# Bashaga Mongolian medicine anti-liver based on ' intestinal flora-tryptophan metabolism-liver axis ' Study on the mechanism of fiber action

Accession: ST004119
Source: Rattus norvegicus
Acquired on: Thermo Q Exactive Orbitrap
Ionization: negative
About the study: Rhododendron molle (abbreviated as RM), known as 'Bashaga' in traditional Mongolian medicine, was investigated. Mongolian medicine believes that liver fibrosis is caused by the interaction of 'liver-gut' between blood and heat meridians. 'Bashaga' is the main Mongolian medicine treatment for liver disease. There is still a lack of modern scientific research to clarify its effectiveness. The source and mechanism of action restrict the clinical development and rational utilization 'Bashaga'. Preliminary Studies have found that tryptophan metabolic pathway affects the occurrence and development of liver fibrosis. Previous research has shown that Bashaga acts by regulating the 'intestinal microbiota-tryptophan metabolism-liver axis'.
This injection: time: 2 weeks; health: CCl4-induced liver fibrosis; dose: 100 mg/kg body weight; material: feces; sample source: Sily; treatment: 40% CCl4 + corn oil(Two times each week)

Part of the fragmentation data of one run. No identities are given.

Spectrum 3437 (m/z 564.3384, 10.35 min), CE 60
61.9869:100

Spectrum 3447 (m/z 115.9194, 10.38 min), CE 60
99.9243:100 100.9244:5 115.9194:13

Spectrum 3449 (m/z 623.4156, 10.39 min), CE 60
90.9202:91 106.9494:86 152.1884:100 154.8358:87 251.0420:100

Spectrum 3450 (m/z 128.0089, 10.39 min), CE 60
52.0650:69 52.9635:54 75.0845:71 99.9241:100

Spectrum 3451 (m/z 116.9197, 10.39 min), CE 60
99.9243:100 100.9244:13

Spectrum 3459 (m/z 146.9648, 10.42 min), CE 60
61.9869:100

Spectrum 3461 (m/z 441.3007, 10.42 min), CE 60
78.9575:19 79.9559:8 95.9508:8 96.9586:41 107.0483:5 121.0645:71 136.0516:22 149.0594:100 262.7393:4 441.3004:16

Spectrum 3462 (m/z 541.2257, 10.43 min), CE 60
99.9243:100 115.9193:22 116.8446:5 116.9270:9 151.9902:5 275.2567:6 306.9422:6 349.3838:5 461.4705:5 521.1353:8

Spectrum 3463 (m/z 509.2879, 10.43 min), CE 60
61.9868:48 78.9574:41 96.9589:40 121.0643:74 149.0592:100

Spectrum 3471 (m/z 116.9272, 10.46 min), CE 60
99.9243:100 100.9244:13 116.9271:10

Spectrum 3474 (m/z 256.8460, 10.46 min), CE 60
86.4870:7 92.3394:7 92.3445:16 97.7248:6 99.9244:100 116.9270:57 247.5908:7

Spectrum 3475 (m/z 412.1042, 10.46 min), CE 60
59.0121:8 98.0547:7 99.9244:63 115.9190:12 116.9269:100 153.8629:8 250.8638:8 319.2127:9

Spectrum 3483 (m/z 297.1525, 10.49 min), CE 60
61.9868:4 79.9558:31 119.0488:61 183.0110:100

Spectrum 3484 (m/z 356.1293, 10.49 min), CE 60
61.9868:10 99.9243:100 146.0879:5

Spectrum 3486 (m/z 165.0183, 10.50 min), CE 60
56.7519:48 61.9868:100 77.7798:56 80.5756:52 89.9243:76 98.7792:73 107.8291:65 138.4985:72

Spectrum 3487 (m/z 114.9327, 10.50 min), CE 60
97.9299:8 99.9243:100

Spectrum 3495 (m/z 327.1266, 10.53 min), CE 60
50.9590:4 61.9869:7 88.8866:5 99.9243:100 115.9196:12 116.9271:89 285.9398:5 296.8968:6

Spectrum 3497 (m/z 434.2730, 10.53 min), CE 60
70.6302:66 72.2251:71 78.9576:85 92.3426:100 175.7422:76 196.7641:79

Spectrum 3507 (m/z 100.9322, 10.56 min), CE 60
99.9243:100 100.9245:8 100.9321:7 100.9595:1

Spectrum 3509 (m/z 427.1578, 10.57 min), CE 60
99.9243:100 100.9319:7 115.9194:25 116.9271:43

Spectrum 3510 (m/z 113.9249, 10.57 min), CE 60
97.9298:100 113.9248:14

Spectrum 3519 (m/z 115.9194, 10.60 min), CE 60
99.9243:100 100.9244:6 115.9193:15

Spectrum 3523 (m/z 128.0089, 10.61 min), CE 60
56.0350:88 65.4925:100 67.1306:86 94.3649:89

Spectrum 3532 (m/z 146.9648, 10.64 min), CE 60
61.9869:100

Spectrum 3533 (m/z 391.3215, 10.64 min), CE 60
61.9867:21 81.0329:86 122.0360:49 135.0442:33 315.7985:28 325.3699:26 391.3223:100

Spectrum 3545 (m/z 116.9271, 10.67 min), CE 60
99.9243:100 100.9244:13 116.9271:11

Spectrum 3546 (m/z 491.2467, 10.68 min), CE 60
75.9929:4 90.1160:4 99.9243:100 115.9192:6 129.0052:5

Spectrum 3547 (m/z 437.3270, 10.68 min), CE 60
50.7329:32 62.2514:46 73.5883:39 92.3401:80 99.9241:100 113.5566:54 116.9273:88 155.7939:41 345.7523:59

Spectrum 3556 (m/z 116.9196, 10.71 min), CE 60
99.9243:100 100.9244:15

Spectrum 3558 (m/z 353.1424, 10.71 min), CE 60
99.9243:96 115.9193:17 116.9271:100 117.9273:6

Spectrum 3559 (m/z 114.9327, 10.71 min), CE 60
97.9298:7 99.9243:100

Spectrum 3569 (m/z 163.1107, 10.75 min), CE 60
51.9888:25 61.9868:100 79.0548:23 89.9243:35 99.0980:26 116.9190:35 134.9738:28

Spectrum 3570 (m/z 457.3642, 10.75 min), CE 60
63.9035:67 88.0385:85 133.9564:71 158.8212:74 161.8338:94 172.0733:76 182.1425:75 338.0869:100 389.8704:78

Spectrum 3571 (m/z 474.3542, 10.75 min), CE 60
61.9869:100

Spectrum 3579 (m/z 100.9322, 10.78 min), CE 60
99.9243:100 100.9245:8 100.9321:7 100.9595:2

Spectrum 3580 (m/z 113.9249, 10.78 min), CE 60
97.9299:100 113.9247:18

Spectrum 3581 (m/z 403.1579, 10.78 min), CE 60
99.9242:100 115.9192:13 116.9272:35

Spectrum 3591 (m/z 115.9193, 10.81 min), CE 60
99.9243:100 100.9245:6 115.9193:8

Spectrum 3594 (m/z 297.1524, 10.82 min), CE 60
79.9557:36 119.0488:74 159.1962:10 183.0111:100

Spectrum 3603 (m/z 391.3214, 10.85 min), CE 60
61.3727:75 63.1666:75 70.8331:84 76.0653:74 95.0520:88 102.4533:88 107.4206:77 118.0306:79 331.6106:100

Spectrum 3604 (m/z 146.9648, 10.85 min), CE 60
61.9869:100

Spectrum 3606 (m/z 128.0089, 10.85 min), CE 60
50.2318:62 54.6128:62 70.5219:70 70.5476:69 71.8267:74 77.9991:76 79.5921:66 92.3404:89 99.9240:100 104.0833:74

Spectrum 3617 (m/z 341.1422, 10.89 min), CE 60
99.9243:68 100.9320:7 115.9193:16 116.9272:100 117.9273:6 163.1121:10 164.1152:11

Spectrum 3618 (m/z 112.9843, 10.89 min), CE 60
97.9299:100

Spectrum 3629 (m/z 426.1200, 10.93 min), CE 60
61.9868:5 70.0180:4 99.9242:88 100.9320:6 115.9195:18 116.9272:100

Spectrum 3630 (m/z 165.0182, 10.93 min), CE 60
53.7838:63 55.5842:68 61.9865:94 79.8607:64 84.0369:77 92.3412:100 113.7098:75 156.0898:73 162.6062:72

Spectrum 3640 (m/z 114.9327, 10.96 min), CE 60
97.9299:5 99.9243:100

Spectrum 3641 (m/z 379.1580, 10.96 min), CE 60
99.9243:100 115.9194:15 116.9272:76

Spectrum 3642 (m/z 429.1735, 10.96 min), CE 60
99.9243:100 115.9194:16 116.9271:52

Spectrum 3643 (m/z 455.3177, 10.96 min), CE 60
61.9868:100 99.9246:57 156.0353:63 163.0760:80 187.0603:69 240.0878:64

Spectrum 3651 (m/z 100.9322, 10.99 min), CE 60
99.9243:100 100.9245:8 100.9321:8 100.9595:1

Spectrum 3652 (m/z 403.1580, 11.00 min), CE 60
99.9243:100 115.9194:16 116.9273:52 233.8306:4

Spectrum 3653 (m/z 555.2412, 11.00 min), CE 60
61.9868:22 66.0438:9 91.9703:10 99.9245:100 115.9195:24 116.9272:13 174.2145:11 204.8223:11 207.8412:11 468.7343:12

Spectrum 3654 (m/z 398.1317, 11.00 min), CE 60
99.9243:100 115.9188:7 116.9272:4 118.8983:59 224.9626:4 327.3858:4

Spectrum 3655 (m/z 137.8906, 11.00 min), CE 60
77.9154:4 93.0333:44 94.0362:5 99.9245:100 100.9246:31 101.9228:9 137.8905:9

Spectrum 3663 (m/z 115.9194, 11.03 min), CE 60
99.9243:100 100.9244:6 115.9193:10

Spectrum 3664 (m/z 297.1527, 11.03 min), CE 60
79.9558:11 107.9301:5 119.0488:43 183.0111:100 184.0174:6

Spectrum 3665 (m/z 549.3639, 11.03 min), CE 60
59.0126:71 73.0279:100 89.0003:64 182.0912:69 416.4817:96

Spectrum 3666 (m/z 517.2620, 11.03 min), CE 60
61.9867:13 71.0516:8 99.9244:100 115.9191:40 116.9271:49 119.9931:10 134.8270:9 270.3318:8

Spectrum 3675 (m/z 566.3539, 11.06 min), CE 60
61.9869:100

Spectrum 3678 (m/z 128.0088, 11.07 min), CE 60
54.4604:23 62.1880:22 68.4099:22 68.8049:23 79.0387:21 83.2775:23 91.1888:25 92.3423:100 99.9243:30 124.3087:24

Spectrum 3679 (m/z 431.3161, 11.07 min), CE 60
55.9975:8 99.9241:13 107.0492:70 115.9194:10 122.0361:17 129.1413:7 135.0439:100 264.0356:8

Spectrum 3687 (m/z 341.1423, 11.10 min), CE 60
99.9243:94 115.9192:17 116.9271:100

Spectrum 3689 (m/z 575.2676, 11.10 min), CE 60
61.9867:8 95.0166:8 99.9243:100 115.9194:17 116.9269:34 160.8959:10 240.1172:10 313.3707:10 352.2057:9

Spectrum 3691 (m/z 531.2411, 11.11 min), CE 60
61.9869:13 94.9425:15 99.9243:100 123.8930:14 321.1497:15 521.2028:22

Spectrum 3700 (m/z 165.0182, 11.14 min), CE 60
51.9702:71 68.1406:66 70.6281:71 75.5298:84 89.9244:100 97.5801:77 113.8072:74 161.6529:84

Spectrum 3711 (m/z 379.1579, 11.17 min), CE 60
99.9243:100 115.9194:15 116.9271:86 117.9274:7

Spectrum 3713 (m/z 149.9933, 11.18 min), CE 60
56.9764:15 63.9908:17 65.0130:16 66.9236:18 89.0921:17 118.8982:100

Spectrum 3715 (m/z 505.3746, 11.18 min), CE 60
50.4873:18 52.0438:18 59.8493:18 81.6317:21 92.3434:100 197.6794:19 234.3437:20 238.2300:21 243.0434:22 309.5655:25

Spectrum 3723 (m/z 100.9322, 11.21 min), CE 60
99.9243:100 100.9245:7 100.9322:8 100.9594:2

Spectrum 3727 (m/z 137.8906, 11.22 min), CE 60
90.9679:5 93.0329:56 99.9244:100 100.9244:39 101.9230:10 117.9664:5 129.0173:5 132.9039:6 137.8902:10

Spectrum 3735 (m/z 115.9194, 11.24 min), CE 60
99.9243:100 100.9244:7 115.9193:11

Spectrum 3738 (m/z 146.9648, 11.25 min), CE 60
61.9869:100

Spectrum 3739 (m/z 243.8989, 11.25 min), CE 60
61.9869:100

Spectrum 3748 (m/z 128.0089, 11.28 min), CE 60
65.8945:67 99.9243:100 122.9622:77

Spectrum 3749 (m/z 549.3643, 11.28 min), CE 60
92.3426:100 95.4230:21 105.6837:18 119.2873:20 146.8973:19 236.8068:21 299.3109:24

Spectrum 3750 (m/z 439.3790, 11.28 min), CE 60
70.9692:11 78.9577:100 87.0436:53 189.1251:14 239.0661:14 341.4097:15 393.1890:19

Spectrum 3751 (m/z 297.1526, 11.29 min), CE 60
79.9558:15 119.0492:20 132.9438:9 183.0114:100 280.9728:8

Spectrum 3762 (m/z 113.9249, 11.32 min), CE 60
97.9298:100 113.9248:24

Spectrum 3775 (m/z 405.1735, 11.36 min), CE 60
72.0063:8 77.9003:7 80.9036:8 99.9245:100 102.8578:9 115.9194:17 116.9272:85 219.1387:9

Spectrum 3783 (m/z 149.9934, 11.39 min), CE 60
56.9340:64 118.8981:100 128.1545:73 139.1316:75

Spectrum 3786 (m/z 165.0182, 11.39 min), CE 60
66.0082:83 73.0847:95 77.0109:92 87.0468:97 106.0089:100 106.0908:90

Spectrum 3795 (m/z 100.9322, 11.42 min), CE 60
99.9243:100 100.9245:8 100.9321:8 100.9596:2

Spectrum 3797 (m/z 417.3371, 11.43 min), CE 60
51.9375:53 63.9645:63 63.9683:69 407.9289:76 417.3342:100

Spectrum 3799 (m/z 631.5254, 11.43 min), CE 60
61.9869:100 521.1468:4

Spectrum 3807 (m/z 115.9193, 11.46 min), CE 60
99.9244:100 100.9245:8 115.9194:12

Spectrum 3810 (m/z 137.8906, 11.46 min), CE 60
93.0330:65 99.9243:100 100.9245:36 101.9225:15 128.0033:7 137.8905:12

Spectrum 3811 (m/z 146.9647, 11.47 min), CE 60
61.9869:100

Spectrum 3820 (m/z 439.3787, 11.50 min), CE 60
52.9279:44 69.9901:41 78.9573:100 87.0438:75 94.0665:43 99.1181:54 158.8792:59 206.8326:49 212.1007:55

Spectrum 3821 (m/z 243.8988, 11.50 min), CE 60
61.9869:100

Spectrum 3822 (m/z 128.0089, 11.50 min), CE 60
59.8657:49 68.5889:51 76.4234:52 78.1403:54 92.3416:100 98.2869:57 99.9242:71 101.3615:55 102.2334:55 123.1636:51

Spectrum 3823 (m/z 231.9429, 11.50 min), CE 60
61.9869:100

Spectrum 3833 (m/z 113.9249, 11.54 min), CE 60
97.9299:100 113.9249:22

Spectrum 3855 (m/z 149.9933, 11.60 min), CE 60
51.0634:10 51.4965:11 51.5508:11 52.6927:12 56.1290:10 92.3408:21 116.5087:11 118.8985:100 125.1115:11 136.5111:11

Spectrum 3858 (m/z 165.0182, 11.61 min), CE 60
51.8535:64 55.6023:67 66.0080:100 70.2619:66 73.0907:73 105.5903:78 125.6198:93

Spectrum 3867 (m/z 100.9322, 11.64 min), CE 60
99.9243:100 100.9245:7 100.9321:8 100.9594:2

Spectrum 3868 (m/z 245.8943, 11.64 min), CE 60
61.9869:100

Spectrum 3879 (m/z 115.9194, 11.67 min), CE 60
99.9243:100 100.9245:8 115.9193:11

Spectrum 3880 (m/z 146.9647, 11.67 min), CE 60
61.9869:100

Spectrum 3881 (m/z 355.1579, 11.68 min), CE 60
61.9868:6 99.9244:93 115.9193:16 116.9272:100

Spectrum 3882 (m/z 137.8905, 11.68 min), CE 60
93.0332:13 99.9244:100 100.9245:36 101.9227:17 137.8908:6

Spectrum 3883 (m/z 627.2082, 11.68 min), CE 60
61.9869:16 99.9243:100

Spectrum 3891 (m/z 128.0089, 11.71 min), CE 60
62.4828:45 99.9241:100 114.3427:58

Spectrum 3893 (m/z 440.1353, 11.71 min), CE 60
61.9869:6 99.9244:82 115.9192:26 116.9272:100

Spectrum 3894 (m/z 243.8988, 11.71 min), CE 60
61.9869:100

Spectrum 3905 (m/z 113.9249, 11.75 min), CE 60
97.9298:100 113.9248:20

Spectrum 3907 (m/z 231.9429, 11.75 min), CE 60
61.9869:100

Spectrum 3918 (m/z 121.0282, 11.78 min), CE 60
61.9867:100 72.0724:16 78.9257:21 93.9791:15

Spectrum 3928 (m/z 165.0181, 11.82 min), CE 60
63.5782:51 65.9432:71 66.0081:100 72.3183:47 78.8380:56 82.8770:52 100.7185:59 133.6866:53

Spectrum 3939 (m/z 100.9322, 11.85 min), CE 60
99.9243:100 100.9245:7 100.9322:8 100.9596:3

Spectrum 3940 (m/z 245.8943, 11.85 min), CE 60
61.9869:100

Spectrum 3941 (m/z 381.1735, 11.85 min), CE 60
65.0883:5 99.9243:86 100.9325:5 105.9534:5 115.9194:21 116.9271:100 117.9288:6 139.9953:5 162.1568:5 183.9224:6

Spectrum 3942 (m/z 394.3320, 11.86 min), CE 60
107.9804:86 140.8471:80 235.9353:89 278.0595:90 296.3712:100

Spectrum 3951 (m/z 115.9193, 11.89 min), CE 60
99.9243:100 100.9244:8 115.9193:12

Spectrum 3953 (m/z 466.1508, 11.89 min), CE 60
61.9867:11 96.9586:40 99.9244:83 100.9249:5 100.9318:6 115.9191:18 116.9272:100

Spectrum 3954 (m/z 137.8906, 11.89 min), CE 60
65.9967:4 93.0331:6 99.9243:100 100.9246:44 101.9225:17 137.8906:18

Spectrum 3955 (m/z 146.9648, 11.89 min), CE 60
61.9869:100

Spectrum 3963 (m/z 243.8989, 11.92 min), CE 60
61.9869:100
